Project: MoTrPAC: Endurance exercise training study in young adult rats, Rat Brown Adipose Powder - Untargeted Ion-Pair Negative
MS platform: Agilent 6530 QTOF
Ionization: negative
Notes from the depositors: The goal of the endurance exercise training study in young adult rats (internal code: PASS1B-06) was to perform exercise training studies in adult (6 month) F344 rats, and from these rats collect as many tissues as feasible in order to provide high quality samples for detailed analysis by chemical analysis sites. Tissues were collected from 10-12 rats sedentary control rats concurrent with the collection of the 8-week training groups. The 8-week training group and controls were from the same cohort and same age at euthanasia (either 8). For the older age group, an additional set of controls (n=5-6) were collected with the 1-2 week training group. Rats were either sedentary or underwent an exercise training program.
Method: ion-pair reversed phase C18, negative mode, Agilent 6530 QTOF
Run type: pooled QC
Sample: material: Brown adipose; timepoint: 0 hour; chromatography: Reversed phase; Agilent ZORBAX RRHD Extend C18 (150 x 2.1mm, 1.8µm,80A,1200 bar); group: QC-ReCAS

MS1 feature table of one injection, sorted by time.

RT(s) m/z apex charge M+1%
120 576.941 4.0e3 1 53
120 580.985 3.5e3 - -
120 592.939 3.4e3 - -
120 250.972 3.3e3 - -
120 494.938 2.6e3 - -
120 696.987 2.4e3 - -
120 593.947 2.3e3 - -
121 375.019 5.4e3 - -
121 562.988 4.7e3 - -
121 703.003 3.4e3 - -
121 714.959 3.3e3 - -
121 334.972 3.2e3 - -
121 490.964 3.1e3 - -
121 318.976 2.9e3 - -
121 410.945 2.6e3 - -
121 252.969 2.6e3 - -
121 412.934 2.6e3 - -
121 732.933 2.4e3 1 55
121 496.966 2.2e3 - -
121 550.889 2.2e3 - -
121 293.021 2.1e3 - -
121 696.923 2.0e3 - -
121 514.953 2.0e3 - -
121 428.933 1.9e3 - -
121 436.074 1.9e3 - -
121 594.931 1.9e3 - -
121 600.958 1.9e3 - -
122 638.974 6.9e3 1 29
122 482.983 4.7e3 - -
122 414.974 3.6e3 - -
122 504.999 3.5e3 - -
122 315.002 3.1e3 - -
122 598.957 3.0e3 - -
122 478.995 2.8e3 - -
122 512.934 2.6e3 - -
122 518.952 2.6e3 - -
122 450.925 2.4e3 - -
122 534.925 2.4e3 - -
122 528.007 2.3e3 - -
122 662.984 2.3e3 - -
